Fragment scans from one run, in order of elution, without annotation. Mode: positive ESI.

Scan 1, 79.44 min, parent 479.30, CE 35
245.17 | 1 / 263.23 | 4 / 264.26 | 4 / 306.35 | 2 / 307.18 | 1 / 337.30 | 60 / 338.31 | 70 / 417.16 | 4 / 418.15 | 5 / 460.24 | 63 / 461.22 | 100

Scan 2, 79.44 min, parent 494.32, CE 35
184.03 | 34 / 476.33 | 100

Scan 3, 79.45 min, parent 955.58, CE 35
277.27 | 3 / 287.24 | 3 / 316.39 | 8 / 336.93 | 8 / 337.54 | 5 / 460.36 | 11 / 478.24 | 100 / 551.43 | 8 / 602.46 | 3 / 603.43 | 3 / 637.12 | 3 / 669.92 | 5 / 758.44 | 5 / 792.34 | 3 / 839.66 | 4 / 855.35 | 6 / 869.58 | 5 / 937.02 | 5

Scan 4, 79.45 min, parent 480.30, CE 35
263.16 | 1 / 264.29 | 3 / 265.33 | 2 / 308.45 | 1 / 337.28 | 22 / 338.33 | 36 / 339.32 | 60 / 417.09 | 1 / 418.31 | 2 / 419.32 | 4 / 460.35 | 7 / 461.36 | 34 / 462.32 | 100

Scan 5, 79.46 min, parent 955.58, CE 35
322.20 | 7 / 337.45 | 21 / 353.39 | 1 / 399.59 | 5 / 443.56 | 4 / 460.14 | 15 / 478.18 | 100 / 479.32 | 18 / 511.41 | 4 / 526.94 | 8 / 556.60 | 4 / 575.40 | 2 / 665.23 | 9 / 824.79 | 3 / 827.55 | 5 / 937.44 | 4 / 938.70 | 7

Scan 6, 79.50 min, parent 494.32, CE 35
183.98 | 31 / 476.40 | 100

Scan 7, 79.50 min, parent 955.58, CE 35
321.22 | 3 / 325.18 | 9 / 337.27 | 29 / 355.10 | 2 / 405.26 | 2 / 435.11 | 2 / 459.96 | 7 / 460.65 | 7 / 477.64 | 7 / 478.29 | 100 / 531.10 | 4 / 666.52 | 7 / 690.52 | 3 / 695.61 | 12 / 707.59 | 5 / 745.27 | 4 / 765.02 | 7 / 908.47 | 2

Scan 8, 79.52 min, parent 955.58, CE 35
337.19 | 11 / 338.49 | 7 / 460.16 | 21 / 478.28 | 100 / 479.16 | 22 / 520.31 | 5 / 614.24 | 7 / 687.24 | 6 / 694.13 | 2 / 750.76 | 2 / 784.64 | 4 / 797.50 | 7 / 893.60 | 5 / 895.12 | 8 / 920.80 | 5 / 923.71 | 2 / 936.89 | 7 / 937.64 | 8

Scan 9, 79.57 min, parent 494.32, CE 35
183.98 | 37 / 476.33 | 100

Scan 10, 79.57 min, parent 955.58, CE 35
337.24 | 10 / 460.32 | 6 / 461.39 | 6 / 478.22 | 100 / 479.22 | 23 / 618.44 | 4 / 663.61 | 9 / 677.00 | 5 / 693.38 | 4 / 707.82 | 10 / 712.36 | 4 / 733.78 | 4 / 796.39 | 5 / 840.50 | 6 / 855.69 | 6 / 937.01 | 5 / 938.36 | 4 / 939.47 | 15

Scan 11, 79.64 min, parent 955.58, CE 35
324.96 | 6 / 337.47 | 13 / 409.12 | 17 / 453.94 | 4 / 460.34 | 6 / 468.45 | 27 / 478.28 | 100 / 479.14 | 35 / 528.70 | 14 / 608.01 | 7 / 675.42 | 3 / 728.75 | 11 / 850.40 | 15 / 881.32 | 9 / 913.78 | 15 / 929.78 | 7 / 938.13 | 20 / 938.81 | 5

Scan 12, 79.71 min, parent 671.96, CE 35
293.10 | 43 / 337.24 | 45 / 356.28 | 33 / 397.24 | 46 / 409.08 | 33 / 421.73 | 42 / 470.29 | 30 / 478.07 | 32 / 499.55 | 42 / 511.19 | 35 / 517.59 | 31 / 567.40 | 100 / 569.31 | 52 / 623.55 | 51 / 626.27 | 36 / 639.36 | 70 / 653.14 | 61 / 654.51 | 54

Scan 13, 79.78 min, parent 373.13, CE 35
294.23 | 1 / 312.15 | 10 / 313.20 | 7 / 325.13 | 4 / 326.31 | 28 / 327.10 | 1 / 340.21 | 1 / 341.16 | 1 / 342.24 | 2 / 343.15 | 37 / 344.14 | 31 / 345.17 | 1 / 356.43 | 12 / 358.13 | 100 / 359.16 | 83 / 360.23 | 4

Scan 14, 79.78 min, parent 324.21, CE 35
212.17 | 3 / 268.14 | 100 / 306.15 | 2

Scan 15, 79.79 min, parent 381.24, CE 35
170.99 | 4 / 193.08 | 2 / 291.00 | 2 / 293.16 | 4 / 303.15 | 1 / 308.43 | 3 / 309.25 | 1 / 321.11 | 2 / 323.24 | 1 / 325.22 | 2 / 335.24 | 2 / 353.31 | 1 / 363.24 | 100 / 364.35 | 2 / 366.25 | 1

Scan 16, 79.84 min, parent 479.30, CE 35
245.26 | 1 / 263.21 | 3 / 264.27 | 2 / 293.14 | 1 / 307.29 | 2 / 319.32 | 1 / 321.27 | 1 / 337.28 | 72 / 338.27 | 100 / 360.89 | 1 / 391.01 | 2 / 417.24 | 5 / 418.13 | 3 / 421.11 | 1 / 443.34 | 2 / 445.33 | 1 / 460.24 | 45 / 461.17 | 82

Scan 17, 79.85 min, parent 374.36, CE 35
118.00 | 1 / 121.99 | 3 / 312.47 | 4 / 313.25 | 6 / 314.25 | 1 / 326.34 | 63 / 330.35 | 1 / 338.35 | 3 / 343.17 | 3 / 344.12 | 32 / 345.21 | 4 / 356.42 | 31 / 359.08 | 100 / 360.12 | 15

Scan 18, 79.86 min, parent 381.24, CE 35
170.90 | 3 / 223.13 | 2 / 247.46 | 1 / 267.10 | 1 / 278.92 | 1 / 290.99 | 1 / 293.24 | 2 / 307.14 | 2 / 308.43 | 4 / 321.25 | 2 / 322.65 | 2 / 323.26 | 2 / 335.31 | 1 / 339.71 | 3 / 345.28 | 2 / 353.13 | 3 / 363.24 | 100 / 364.23 | 2

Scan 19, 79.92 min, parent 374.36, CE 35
118.01 | 1 / 121.92 | 5 / 294.42 | 3 / 312.43 | 5 / 313.14 | 5 / 314.22 | 2 / 326.36 | 100 / 330.32 | 1 / 338.44 | 4 / 343.22 | 4 / 344.18 | 25 / 345.25 | 4 / 356.40 | 56 / 358.11 | 3 / 359.15 | 71 / 360.19 | 12

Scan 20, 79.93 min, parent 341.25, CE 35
210.97 | 1 / 247.20 | 1 / 271.15 | 2 / 282.23 | 1 / 297.04 | 2 / 300.11 | 5 / 307.31 | 3 / 315.14 | 5 / 316.16 | 1 / 325.20 | 100 / 328.08 | 12 / 329.13 | 1

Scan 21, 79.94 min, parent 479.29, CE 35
175.15 | 2 / 263.25 | 2 / 264.22 | 4 / 306.23 | 2 / 337.40 | 36 / 338.37 | 100 / 349.11 | 3 / 375.12 | 2 / 391.25 | 3 / 417.08 | 2 / 418.17 | 2 / 419.46 | 2 / 421.18 | 2 / 432.51 | 3 / 443.19 | 2 / 445.18 | 2 / 460.40 | 21 / 461.22 | 57

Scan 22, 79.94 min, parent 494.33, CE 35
184.05 | 37 / 355.26 | 1 / 380.47 | 1 / 409.56 | 1 / 436.13 | 1 / 462.00 | 1 / 476.38 | 100

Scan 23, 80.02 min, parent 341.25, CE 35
247.22 | 2 / 270.99 | 1 / 282.12 | 1 / 297.14 | 1 / 300.04 | 2 / 307.28 | 4 / 315.15 | 3 / 324.35 | 6 / 325.24 | 100 / 328.15 | 7 / 329.16 | 1

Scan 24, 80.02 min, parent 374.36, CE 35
122.01 | 6 / 294.40 | 2 / 312.34 | 6 / 313.23 | 3 / 314.19 | 1 / 326.39 | 100 / 327.41 | 1 / 338.53 | 5 / 341.21 | 1 / 342.20 | 2 / 343.16 | 4 / 344.15 | 13 / 345.25 | 3 / 356.43 | 44 / 357.56 | 2 / 358.48 | 6 / 359.21 | 50 / 360.15 | 11

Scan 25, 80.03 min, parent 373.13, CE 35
311.59 | 1 / 312.24 | 7 / 325.20 | 5 / 327.11 | 1 / 340.15 | 2 / 343.11 | 35 / 344.15 | 2 / 354.44 | 2 / 355.23 | 2 / 358.10 | 100 / 359.14 | 7

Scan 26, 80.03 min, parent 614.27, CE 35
308.06 | 22 / 311.29 | 23 / 383.28 | 23 / 415.36 | 41 / 443.22 | 26 / 451.10 | 25 / 455.36 | 26 / 465.79 | 30 / 483.14 | 29 / 510.30 | 23 / 514.48 | 23 / 553.61 | 42 / 565.09 | 39 / 569.60 | 43 / 583.25 | 27 / 593.42 | 23 / 596.32 | 100 / 597.08 | 43

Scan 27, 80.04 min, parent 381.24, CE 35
171.16 | 2 / 209.10 | 2 / 229.33 | 1 / 279.28 | 1 / 293.22 | 2 / 307.21 | 1 / 308.25 | 1 / 319.30 | 1 / 321.16 | 3 / 323.18 | 3 / 353.43 | 2 / 363.23 | 100 / 364.32 | 3

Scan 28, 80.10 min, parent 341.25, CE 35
247.28 | 2 / 282.06 | 1 / 300.13 | 1 / 307.25 | 4 / 315.03 | 2 / 325.22 | 100 / 328.08 | 3

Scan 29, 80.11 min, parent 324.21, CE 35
212.12 | 4 / 268.17 | 100 / 306.24 | 2

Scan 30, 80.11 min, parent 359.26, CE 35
197.06 | 3 / 233.21 | 6 / 247.27 | 4 / 251.28 | 15 / 265.20 | 7 / 269.09 | 4 / 296.33 | 12 / 297.39 | 6 / 313.22 | 4 / 315.30 | 4 / 323.33 | 6 / 326.04 | 46 / 327.22 | 13 / 340.54 | 24 / 341.28 | 100 / 342.22 | 4 / 344.13 | 83 / 345.27 | 12

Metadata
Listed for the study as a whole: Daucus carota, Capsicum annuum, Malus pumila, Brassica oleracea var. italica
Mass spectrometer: LTQ-FT (Thermo Fisher Scientific)
Run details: isolate: KDRI2022_SE62_KP011; tissue: peeled fruit; organism: Citrus sinensis
Data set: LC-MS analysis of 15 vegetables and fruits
